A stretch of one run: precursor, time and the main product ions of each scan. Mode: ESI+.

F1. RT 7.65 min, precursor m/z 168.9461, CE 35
(56.4617; 25)
(56.7098; 27)
(57.8354; 24)
(65.2844; 24)
(67.5928; 28)
(71.3720; 29)
(79.4423; 25)
(96.0445; 41)
(125.1745; 27)
(128.9539; 100)
(131.3855; 26)
(146.5506; 26)
(146.7892; 29)

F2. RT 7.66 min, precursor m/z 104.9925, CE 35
(51.7537; 83)
(57.1580; 82)
(65.3272; 95)
(68.9366; 85)
(74.8521; 100)

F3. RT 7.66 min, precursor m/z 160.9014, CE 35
(51.0374; 14)
(78.1035; 12)
(81.0502; 14)
(90.0234; 15)
(93.9117; 13)
(93.9918; 12)
(134.0489; 14)
(160.9020; 100)

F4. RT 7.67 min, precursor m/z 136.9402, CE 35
(64.0628; 51)
(81.0703; 100)
(130.1138; 45)

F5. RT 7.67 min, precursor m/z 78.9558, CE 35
(63.9980; 100)
(66.1948; 30)
(67.8999; 32)

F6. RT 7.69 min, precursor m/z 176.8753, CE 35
(51.0792; 40)
(83.0492; 41)
(167.0340; 38)
(176.8759; 100)

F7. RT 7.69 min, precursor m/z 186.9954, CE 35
(55.4094; 15)
(61.6473; 17)
(62.1662; 17)
(66.7385; 18)
(97.0852; 20)
(104.9927; 100)
(116.5724; 18)
(124.3788; 19)
(138.4676; 19)
(165.3927; 17)
(167.3720; 18)
(173.5455; 45)

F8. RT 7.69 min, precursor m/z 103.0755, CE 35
(50.7657; 50)
(53.1429; 44)
(60.1327; 53)
(68.2630; 55)
(74.8910; 68)
(76.4842; 48)
(76.8257; 44)
(83.2848; 58)
(86.0968; 100)
(89.4482; 54)
(91.4472; 45)
(98.4114; 58)

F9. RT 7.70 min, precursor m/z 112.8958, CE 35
(50.1627; 43)
(56.7727; 39)
(58.3671; 43)
(72.0811; 100)
(72.1320; 43)
(78.9341; 48)
(105.7400; 38)

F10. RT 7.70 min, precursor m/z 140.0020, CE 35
(52.4354; 34)
(53.8742; 31)
(55.8289; 30)
(57.6565; 30)
(69.0337; 100)
(70.4871; 34)
(74.1208; 33)
(113.3150; 42)
(131.2315; 32)

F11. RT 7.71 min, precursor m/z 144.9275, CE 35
(51.9866; 25)
(87.1149; 26)
(136.0754; 31)
(137.0166; 30)
(144.9279; 100)

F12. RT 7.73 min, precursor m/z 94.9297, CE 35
(53.9977; 82)
(94.9302; 100)

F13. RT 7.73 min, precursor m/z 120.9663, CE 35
(55.0585; 81)
(56.0057; 78)
(80.0498; 100)
(109.9614; 89)

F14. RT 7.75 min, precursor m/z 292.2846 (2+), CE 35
(57.0337; 3)
(57.0702; 40)
(59.0495; 100)
(69.0701; 4)
(71.0860; 48)
(85.1016; 49)
(99.1172; 5)
(117.0916; 23)
(135.1021; 14)
(141.1643; 4)
(160.9019; 6)
(275.2594; 4)

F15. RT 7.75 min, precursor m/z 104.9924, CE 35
(64.0161; 100)
(73.0144; 63)
(80.9148; 72)
(83.0607; 79)
(101.1267; 67)

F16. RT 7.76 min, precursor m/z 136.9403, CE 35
(57.0717; 43)
(78.9558; 48)
(80.9399; 43)
(81.0702; 100)
(110.8785; 44)
(119.0356; 48)

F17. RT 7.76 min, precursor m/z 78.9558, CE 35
(51.3684; 26)
(52.2823; 29)
(54.9918; 28)
(55.0801; 30)
(56.1597; 24)
(56.7761; 27)
(62.6881; 28)
(63.9980; 100)
(72.1824; 27)

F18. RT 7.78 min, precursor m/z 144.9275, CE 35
(60.0210; 30)
(61.0557; 30)
(72.0185; 32)
(74.0096; 29)
(105.9140; 33)
(106.9578; 28)
(144.9277; 100)

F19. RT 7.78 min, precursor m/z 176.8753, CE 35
(54.9910; 21)
(65.9222; 23)
(111.0796; 20)
(165.0564; 21)
(176.8762; 100)

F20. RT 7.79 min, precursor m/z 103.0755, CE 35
(60.0446; 82)
(60.2370; 48)
(86.0967; 100)
(87.5588; 49)

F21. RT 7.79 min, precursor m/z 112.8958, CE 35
(53.3046; 85)
(61.9059; 70)
(71.2435; 65)
(72.0810; 100)
(81.3561; 62)
(97.1677; 79)

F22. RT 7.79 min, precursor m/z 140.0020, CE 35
(69.0338; 100)
(95.9550; 39)
(106.0442; 35)
(107.0381; 40)
(126.0277; 42)

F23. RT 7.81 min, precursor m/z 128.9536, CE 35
(50.4203; 44)
(60.7440; 44)
(72.5731; 46)
(73.0893; 47)
(77.6583; 46)
(95.2893; 51)
(97.7203; 42)
(105.7505; 50)
(115.6452; 52)
(128.9538; 100)

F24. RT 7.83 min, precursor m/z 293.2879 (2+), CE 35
(51.0193; 8)
(57.0701; 28)
(58.0735; 14)
(59.0495; 100)
(60.0528; 26)
(65.8344; 7)
(71.0859; 44)
(72.0891; 22)
(85.1016; 35)
(86.1049; 17)
(112.8960; 8)
(114.8933; 8)
(117.0913; 18)
(118.0947; 8)
(126.3499; 8)
(135.1022; 10)
(149.0240; 36)
(149.9806; 9)
(160.9017; 26)
(173.5466; 16)
(176.8758; 18)
(543.2142; 8)

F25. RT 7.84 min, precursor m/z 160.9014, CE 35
(54.9313; 12)
(60.5797; 14)
(66.7116; 12)
(67.6373; 16)
(83.1114; 13)
(84.7942; 14)
(92.4952; 13)
(105.3834; 15)
(142.6127; 14)
(147.7659; 14)
(160.9022; 100)

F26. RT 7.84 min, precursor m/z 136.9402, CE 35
(71.9718; 31)
(81.0701; 100)
(119.0359; 33)

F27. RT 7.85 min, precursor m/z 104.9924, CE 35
(52.8565; 82)
(55.7983; 100)
(70.4121; 94)
(83.2865; 85)
(88.9080; 82)
(88.9524; 85)

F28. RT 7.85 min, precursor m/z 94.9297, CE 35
(65.8973; 75)
(94.9300; 100)

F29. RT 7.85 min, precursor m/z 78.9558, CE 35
(51.2015; 33)
(51.2577; 29)
(51.6221; 31)
(54.8212; 40)
(62.1609; 34)
(63.9980; 100)
(75.5145; 31)

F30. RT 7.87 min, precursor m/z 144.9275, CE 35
(50.4770; 48)
(52.9896; 40)
(60.4107; 52)
(62.7380; 52)
(70.4559; 57)
(86.4589; 49)
(92.6123; 39)
(93.4237; 38)
(93.7099; 41)
(95.9190; 40)
(144.9280; 100)

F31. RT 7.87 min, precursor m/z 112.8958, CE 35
(53.7179; 54)
(55.3805; 54)
(67.0247; 54)
(72.0812; 100)
(84.8171; 50)
(107.2923; 65)

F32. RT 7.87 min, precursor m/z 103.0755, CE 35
(60.0448; 36)
(61.0285; 37)
(64.9186; 39)
(86.0968; 100)

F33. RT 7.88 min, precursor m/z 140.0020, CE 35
(51.1565; 49)
(54.1681; 47)
(57.8475; 53)
(60.2821; 54)
(61.6673; 65)
(68.2224; 51)
(69.0338; 100)
(69.1697; 49)
(82.6876; 52)

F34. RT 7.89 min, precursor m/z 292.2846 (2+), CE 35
(57.0337; 4)
(57.0702; 42)
(59.0495; 100)
(69.0701; 3)
(71.0859; 54)
(85.1016; 52)
(99.1171; 5)
(117.0915; 22)
(135.1021; 15)
(141.1642; 4)
(160.9019; 6)
(176.8758; 5)
(275.2595; 5)

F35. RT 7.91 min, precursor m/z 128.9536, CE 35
(50.4698; 78)
(50.8318; 76)
(54.2093; 72)
(88.0760; 78)
(90.7922; 85)
(119.3771; 73)
(122.4066; 69)
(128.9541; 100)

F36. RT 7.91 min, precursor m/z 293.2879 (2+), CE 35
(57.0702; 51)
(58.0735; 13)
(59.0495; 100)
(60.0528; 29)
(62.1928; 8)
(71.0859; 47)
(72.0891; 22)
(72.1947; 8)
(85.1017; 43)
(86.1048; 25)
(88.8064; 9)
(112.8959; 16)
(117.0913; 18)
(118.0947; 12)
(119.7759; 9)
(135.1019; 19)
(149.0239; 48)
(160.9021; 39)
(176.8760; 15)
(178.8744; 9)
(218.8596; 12)
(503.8377; 9)

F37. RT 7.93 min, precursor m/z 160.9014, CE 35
(78.9520; 17)
(89.0623; 17)
(127.0754; 19)
(160.9019; 100)

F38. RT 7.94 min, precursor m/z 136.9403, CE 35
(74.0386; 37)
(81.0701; 100)
(90.0441; 36)
(94.9112; 32)
(95.0859; 43)
(110.0354; 45)
(113.0630; 33)
(119.0358; 43)

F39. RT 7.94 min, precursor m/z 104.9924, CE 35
(52.3632; 81)
(52.5712; 77)
(57.8262; 85)
(60.3365; 89)
(90.2210; 100)
(101.2954; 85)

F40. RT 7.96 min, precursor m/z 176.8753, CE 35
(65.6446; 19)
(71.7930; 17)
(77.2813; 17)
(81.9458; 19)
(82.7596; 20)
(84.3018; 16)
(104.2239; 17)
(114.4855; 17)
(128.4602; 17)
(131.4925; 16)
(176.8761; 100)

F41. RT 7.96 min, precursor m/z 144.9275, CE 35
(72.0448; 56)
(97.9458; 46)
(142.8890; 54)
(144.9280; 100)

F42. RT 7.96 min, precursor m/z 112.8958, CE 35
(66.9157; 65)
(72.0811; 100)
(91.1154; 61)

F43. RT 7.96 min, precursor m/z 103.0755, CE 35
(60.0447; 32)
(72.0441; 30)
(86.0967; 100)

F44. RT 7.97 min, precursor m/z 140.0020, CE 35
(56.8998; 55)
(64.9351; 50)
(69.0338; 100)
(111.0137; 57)

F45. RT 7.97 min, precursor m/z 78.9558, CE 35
(52.9553; 35)
(53.9934; 38)
(57.9425; 36)
(61.6954; 38)
(63.5537; 39)
(63.9980; 100)
(65.8269; 33)
(65.8290; 40)
(65.8818; 36)
(66.2574; 36)
(67.5521; 36)

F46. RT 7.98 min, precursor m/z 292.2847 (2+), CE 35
(57.0702; 30)
(59.0495; 100)
(71.0859; 74)
(83.0859; 4)
(85.1016; 76)
(99.1171; 6)
(111.1172; 3)
(117.0916; 32)
(135.1021; 24)
(141.1640; 5)
(160.9022; 8)
(176.8763; 5)
(275.2588; 8)

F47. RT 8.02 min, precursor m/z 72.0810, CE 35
(67.7857; 2)
(72.0812; 100)

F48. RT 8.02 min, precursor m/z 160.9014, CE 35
(58.0489; 17)
(72.0049; 17)
(73.8418; 18)
(87.5854; 18)
(160.9019; 100)

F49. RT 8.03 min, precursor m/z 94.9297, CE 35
(66.1035; 100)
(68.9732; 80)
(94.9301; 90)

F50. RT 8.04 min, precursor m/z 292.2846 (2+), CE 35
(57.0702; 39)
(59.0495; 100)
(69.0700; 4)
(71.0860; 55)
(85.1016; 50)
(97.1014; 3)
(99.1171; 5)
(117.0915; 23)
(135.1022; 16)
(141.1641; 4)
(160.9020; 6)
(275.2590; 5)

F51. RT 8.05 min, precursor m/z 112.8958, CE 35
(71.9286; 90)
(72.0810; 100)
(84.9090; 82)

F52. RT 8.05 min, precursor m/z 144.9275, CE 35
(51.1539; 63)
(51.4580; 74)
(115.2585; 62)
(139.7564; 57)
(144.9282; 100)

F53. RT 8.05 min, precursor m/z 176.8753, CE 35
(55.4580; 17)
(70.2277; 17)
(71.0315; 17)
(115.7522; 16)
(118.5954; 16)
(127.7744; 17)
(132.7930; 16)
(160.4856; 19)
(173.0070; 17)
(176.8762; 100)

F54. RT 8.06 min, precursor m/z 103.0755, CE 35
(51.7831; 39)
(60.0448; 36)
(60.7165; 40)
(71.0671; 40)
(78.2686; 38)
(78.4886; 37)
(86.0968; 100)
(86.4239; 37)
(86.4295; 41)

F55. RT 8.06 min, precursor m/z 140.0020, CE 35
(64.0448; 38)
(69.0337; 100)
(109.0593; 41)
(125.0973; 33)

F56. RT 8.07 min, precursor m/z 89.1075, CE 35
(72.0812; 100)

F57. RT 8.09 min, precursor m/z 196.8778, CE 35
(54.0693; 61)
(71.8868; 62)
(142.8741; 64)
(196.8785; 100)

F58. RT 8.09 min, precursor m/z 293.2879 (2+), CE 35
(57.0703; 44)
(59.0495; 100)
(60.0528; 22)
(71.0860; 51)
(72.0891; 23)
(85.1016; 40)
(86.1049; 20)
(91.8551; 9)
(107.9454; 8)
(112.8960; 12)
(117.0915; 13)
(118.0944; 10)
(135.1020; 21)
(136.1050; 9)
(149.0240; 52)
(149.9694; 11)
(149.9769; 10)
(149.9928; 14)
(160.9019; 25)
(176.8757; 26)
(234.8349; 15)
(451.5758; 9)

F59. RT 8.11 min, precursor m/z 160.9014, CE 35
(51.8013; 23)
(51.8084; 22)
(52.0388; 24)
(59.8654; 22)
(72.8054; 28)
(77.2842; 21)
(160.9019; 100)

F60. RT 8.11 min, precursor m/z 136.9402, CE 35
(81.0701; 100)
(114.9256; 46)
(119.0355; 56)

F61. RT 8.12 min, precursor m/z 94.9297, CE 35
(94.0654; 100)
(94.9242; 23)
(94.9299; 33)
(95.0688; 28)

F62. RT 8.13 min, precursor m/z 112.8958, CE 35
(58.0654; 66)
(72.0811; 100)
(84.9477; 62)
(100.0819; 69)

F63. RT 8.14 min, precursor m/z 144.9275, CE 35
(70.0242; 77)
(75.0929; 81)
(114.9047; 82)
(115.0861; 100)
(123.0531; 77)
(142.8716; 77)

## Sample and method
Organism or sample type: Vibrio cholerae
Instrument: Thermo Fusion Orbitrap
Method: hilic pos
Material: bacterial cells
Strain: N16961 background
Sample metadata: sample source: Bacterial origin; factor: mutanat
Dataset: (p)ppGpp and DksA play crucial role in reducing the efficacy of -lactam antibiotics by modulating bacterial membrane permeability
